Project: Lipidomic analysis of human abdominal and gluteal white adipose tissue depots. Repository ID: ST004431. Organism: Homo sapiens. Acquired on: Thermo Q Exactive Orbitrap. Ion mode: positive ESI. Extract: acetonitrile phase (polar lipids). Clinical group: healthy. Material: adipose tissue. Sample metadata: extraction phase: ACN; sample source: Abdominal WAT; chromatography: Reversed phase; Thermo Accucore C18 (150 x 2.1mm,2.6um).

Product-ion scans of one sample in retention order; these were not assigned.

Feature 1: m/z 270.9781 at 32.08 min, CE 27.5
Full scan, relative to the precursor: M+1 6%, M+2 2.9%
**BIG PEAKS, 20-100%** 135.0033
**SMALL PEAKS, 0-5%** 57.0708 / 69.0707 / 81.0707 / 83.0862 / 95.0861 / 96.9652 / 109.1017 / 159.0209 / 213.0115 / 254.1130

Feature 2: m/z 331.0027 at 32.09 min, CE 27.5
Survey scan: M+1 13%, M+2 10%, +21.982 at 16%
**BIG PEAKS, 20-100%** 98.9848 / 159.0421
**MID-SIZE PEAKS, 5-20%** 176.9896
**SMALL PEAKS, 0-5%** 71.0863 / 80.9486 / 81.0706 / 95.0863 / 96.9637 / 100.9890 / 116.9951 / 135.0033 / 160.0463 / 174.9924 / 178.9022 / 235.0502 / 237.0475

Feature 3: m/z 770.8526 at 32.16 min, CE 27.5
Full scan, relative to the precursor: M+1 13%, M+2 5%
**BIG PEAKS, 20-100%** 158.9644 / 226.9520
**MID-SIZE PEAKS, 5-20%** 90.9772 / 362.9272
**SMALL PEAKS, 0-5%** 96.9651 / 216.9231 / 294.9398 / 430.9144

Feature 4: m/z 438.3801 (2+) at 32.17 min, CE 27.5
**BIG PEAKS, 20-100%** 80.9486 / 89.0604 / 90.9774 / 133.0863 / 239.1494
**MID-SIZE PEAKS, 5-20%** 66.3708 / 71.0863 / 96.9630 / 98.9195 / 107.0709 / 107.9673 / 149.1176 / 151.0970 / 158.9641 / 177.1125 / 195.1232 / 216.9231 / 226.9517
**SMALL PEAKS, 0-5%** 62.9826 / 66.3689 / 85.1020 / 183.1751 / 227.2010 / 234.8947 / 243.9422 / 277.3005 / 371.1638 / 587.9700

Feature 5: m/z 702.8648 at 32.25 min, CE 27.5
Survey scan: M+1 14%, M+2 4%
**BIG PEAKS, 20-100%** 158.9644 / 226.9520
**MID-SIZE PEAKS, 5-20%** 90.9772 / 362.9271
**SMALL PEAKS, 0-5%** 89.0604 / 96.9638 / 133.0865 / 294.9393

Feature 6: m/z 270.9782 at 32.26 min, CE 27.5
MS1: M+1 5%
**BIG PEAKS, 20-100%** 135.0033
**SMALL PEAKS, 0-5%** 57.0707 / 69.0706 / 81.0706 / 83.0862 / 95.0861 / 96.9627 / 97.1017 / 109.1017 / 213.0115 / 254.1131

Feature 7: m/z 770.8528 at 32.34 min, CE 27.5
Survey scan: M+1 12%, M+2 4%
**BIG PEAKS, 20-100%** 226.9519
**MID-SIZE PEAKS, 5-20%** 90.9772 / 158.9644 / 362.9268
**SMALL PEAKS, 0-5%** 96.9650 / 294.9399 / 430.9159

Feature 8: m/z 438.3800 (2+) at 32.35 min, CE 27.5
**BIG PEAKS, 20-100%** 80.9487 / 89.0604 / 90.9773 / 107.9674 / 133.0863 / 216.9231 / 239.1494
**MID-SIZE PEAKS, 5-20%** 66.0190 / 71.0863 / 96.9653 / 98.9194 / 107.0709 / 149.1177 / 151.0967 / 158.9645 / 177.1126 / 195.1232 / 226.9520
**SMALL PEAKS, 0-5%** 62.9825 / 69.0708 / 85.1020 / 87.0447 / 96.9620 / 175.9546 / 227.2012 / 243.9428 / 450.4893 / 853.9304

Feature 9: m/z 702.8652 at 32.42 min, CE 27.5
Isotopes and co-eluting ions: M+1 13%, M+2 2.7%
**BIG PEAKS, 20-100%** 158.9644 / 226.9519
**MID-SIZE PEAKS, 5-20%** 90.9772
**SMALL PEAKS, 0-5%** 89.0603 / 96.9641 / 133.0862 / 294.9396 / 362.9272

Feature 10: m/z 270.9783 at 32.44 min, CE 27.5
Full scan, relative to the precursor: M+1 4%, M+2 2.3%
**BIG PEAKS, 20-100%** 135.0032
**SMALL PEAKS, 0-5%** 57.0708 / 69.0707 / 71.0863 / 81.0706 / 83.0861 / 95.0862 / 96.9651 / 109.1017 / 133.1016 / 213.0117 / 254.1129

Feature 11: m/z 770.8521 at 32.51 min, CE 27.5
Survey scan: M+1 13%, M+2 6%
**BIG PEAKS, 20-100%** 226.9520
**MID-SIZE PEAKS, 5-20%** 90.9772 / 158.9644 / 362.9271
**SMALL PEAKS, 0-5%** 184.0738 / 294.9395 / 430.9144

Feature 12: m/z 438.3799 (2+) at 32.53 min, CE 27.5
**BIG PEAKS, 20-100%** 65.8139 / 80.9485 / 89.0604 / 90.9773 / 107.9675 / 133.0863 / 216.9232 / 239.1494
**MID-SIZE PEAKS, 5-20%** 65.8120 / 71.0864 / 85.1019 / 96.9630 / 107.0708 / 149.1175 / 151.0969 / 158.9643 / 177.1126 / 195.1232 / 226.9522 / 227.2016 / 243.9426
**SMALL PEAKS, 0-5%** 87.0448 / 98.9194 / 198.9572 / 217.9263 / 234.8941 / 742.4565 / 805.5076

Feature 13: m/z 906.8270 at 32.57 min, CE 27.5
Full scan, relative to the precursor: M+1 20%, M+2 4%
**BIG PEAKS, 20-100%** 226.9520 / 362.9271
**MID-SIZE PEAKS, 5-20%** 90.9772 / 158.9644 / 294.9397 / 430.9147
**SMALL PEAKS, 0-5%** 95.0862

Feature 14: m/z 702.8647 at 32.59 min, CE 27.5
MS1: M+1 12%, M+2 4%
**BIG PEAKS, 20-100%** 158.9645 / 226.9520
**MID-SIZE PEAKS, 5-20%** 90.9773 / 362.9270
**SMALL PEAKS, 0-5%** 294.9396

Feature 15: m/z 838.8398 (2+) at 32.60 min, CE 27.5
**BIG PEAKS, 20-100%** 226.9519 / 362.9269
**MID-SIZE PEAKS, 5-20%** 158.9644 / 294.9395 / 430.9147
**SMALL PEAKS, 0-5%** 498.9023 / 551.5046 / 565.4833 / 566.8899

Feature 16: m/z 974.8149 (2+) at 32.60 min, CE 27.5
**BIG PEAKS, 20-100%** 226.9519 / 362.9269 / 430.9147
**MID-SIZE PEAKS, 5-20%** 158.9644 / 294.9395 / 498.9022
**SMALL PEAKS, 0-5%** 566.8898 / 634.8774 / 702.8647 / 770.8512

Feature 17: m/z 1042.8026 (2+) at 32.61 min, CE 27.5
**BIG PEAKS, 20-100%** 226.9519 / 362.9271 / 430.9149
**MID-SIZE PEAKS, 5-20%** 158.9644 / 294.9395 / 498.9024 / 566.8898
**SMALL PEAKS, 0-5%** 634.8776 / 702.8644 / 770.8528 / 838.8404

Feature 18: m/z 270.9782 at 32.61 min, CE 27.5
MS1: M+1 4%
**BIG PEAKS, 20-100%** 135.0033
**SMALL PEAKS, 0-5%** 96.9618 / 96.9654

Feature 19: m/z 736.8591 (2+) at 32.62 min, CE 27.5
**BIG PEAKS, 20-100%** 158.9644 / 226.9519 / 362.9269 / 430.9148
**MID-SIZE PEAKS, 5-20%** 294.9395
**SMALL PEAKS, 0-5%** 227.9551 / 270.9784 / 498.9025 / 566.8900

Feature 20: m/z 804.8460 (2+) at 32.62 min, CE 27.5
**BIG PEAKS, 20-100%** 158.9644 / 226.9519 / 362.9269 / 430.9147
**MID-SIZE PEAKS, 5-20%** 294.9395 / 498.9023 / 566.8892
**SMALL PEAKS, 0-5%** 227.9550 / 270.9781 / 363.9301 / 431.9182 / 634.8771 / 702.8634

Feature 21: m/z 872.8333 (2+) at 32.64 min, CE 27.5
**BIG PEAKS, 20-100%** 158.9645 / 226.9520 / 362.9271 / 430.9149
**MID-SIZE PEAKS, 5-20%** 294.9395 / 498.9025 / 566.8903 / 634.8776
**SMALL PEAKS, 0-5%** 227.9551 / 270.9779 / 363.9301 / 431.9184 / 702.8637 / 770.8531

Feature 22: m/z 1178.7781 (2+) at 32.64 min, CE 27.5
**BIG PEAKS, 20-100%** 226.9520 / 362.9271 / 430.9150 / 498.9027 / 566.8902
**MID-SIZE PEAKS, 5-20%** 294.9395 / 634.8774 / 702.8645 / 770.8521
**SMALL PEAKS, 0-5%** 838.8406 / 906.8265 / 974.8144

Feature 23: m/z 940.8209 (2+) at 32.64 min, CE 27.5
**BIG PEAKS, 20-100%** 158.9645 / 226.9520 / 362.9270 / 430.9149 / 566.8900
**MID-SIZE PEAKS, 5-20%** 294.9398 / 498.9025 / 634.8779 / 702.8647
**SMALL PEAKS, 0-5%** 227.9553 / 270.9782 / 363.9315 / 431.9183 / 770.8513 / 838.8379

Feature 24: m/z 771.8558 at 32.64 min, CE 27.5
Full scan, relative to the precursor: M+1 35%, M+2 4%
**BIG PEAKS, 20-100%** 90.9772 / 158.9644 / 226.9520 / 227.9554
**MID-SIZE PEAKS, 5-20%** 362.9269 / 363.9304
**SMALL PEAKS, 0-5%** 91.9806 / 96.9640 / 159.9678 / 228.9565 / 294.9397 / 430.9151 / 431.9181

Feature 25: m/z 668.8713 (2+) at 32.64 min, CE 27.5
**BIG PEAKS, 20-100%** 158.9645 / 226.9520 / 362.9270
**MID-SIZE PEAKS, 5-20%** 294.9396 / 430.9149
**SMALL PEAKS, 0-5%** 96.9635 / 133.0861 / 135.0031 / 227.9553 / 270.9777 / 283.2636 / 311.2954 / 363.9306 / 498.9016

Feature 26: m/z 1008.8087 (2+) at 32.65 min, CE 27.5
**BIG PEAKS, 20-100%** 158.9644 / 226.9520 / 362.9271 / 430.9149 / 498.9025 / 566.8898
**MID-SIZE PEAKS, 5-20%** 294.9394 / 634.8774 / 702.8651 / 770.8528
**SMALL PEAKS, 0-5%** 227.9552 / 431.9191 / 635.8813 / 838.8391 / 906.8300

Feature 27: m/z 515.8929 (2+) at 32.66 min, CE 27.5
**BIG PEAKS, 20-100%** 90.9773 / 107.9674 / 158.9644 / 226.9520 / 243.9419 / 327.2535 / 355.2849
**MID-SIZE PEAKS, 5-20%** 96.9625 / 106.9510 / 127.1121 / 174.9385 / 175.9545 / 242.9261 / 243.9298
**SMALL PEAKS, 0-5%** 81.0706 / 89.0605 / 95.0861 / 96.9660 / 109.1017 / 145.1226 / 155.1431 / 173.1540 / 175.9425 / 176.0661 / 181.7632 / 243.1237 / 313.2748 / 871.0029

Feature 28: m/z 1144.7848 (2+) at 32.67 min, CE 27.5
**BIG PEAKS, 20-100%** 158.9645 / 226.9520 / 362.9272 / 430.9149 / 498.9023 / 566.8902 / 634.8768 / 702.8653 / 770.8527
**MID-SIZE PEAKS, 5-20%** 294.9396 / 838.8405 / 906.8286
**SMALL PEAKS, 0-5%** 227.9555 / 270.9786 / 406.4661 / 431.9197 / 446.8878 / 566.9334 / 635.8812 / 703.8665 / 771.8576 / 974.8179 / 1042.8027 / 1101.6804 / 1136.1560 / 1377.4172 / 1767.3236 / 2021.8881

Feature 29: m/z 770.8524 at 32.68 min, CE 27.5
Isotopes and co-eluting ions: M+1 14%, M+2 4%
**BIG PEAKS, 20-100%** 158.9644 / 226.9519
**MID-SIZE PEAKS, 5-20%** 90.9772 / 362.9269
**SMALL PEAKS, 0-5%** 294.9395 / 430.9143

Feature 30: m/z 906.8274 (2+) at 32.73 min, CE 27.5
**BIG PEAKS, 20-100%** 226.9520 / 362.9271 / 430.9150
**MID-SIZE PEAKS, 5-20%** 158.9645 / 294.9396
**SMALL PEAKS, 0-5%** 498.9021 / 566.8909
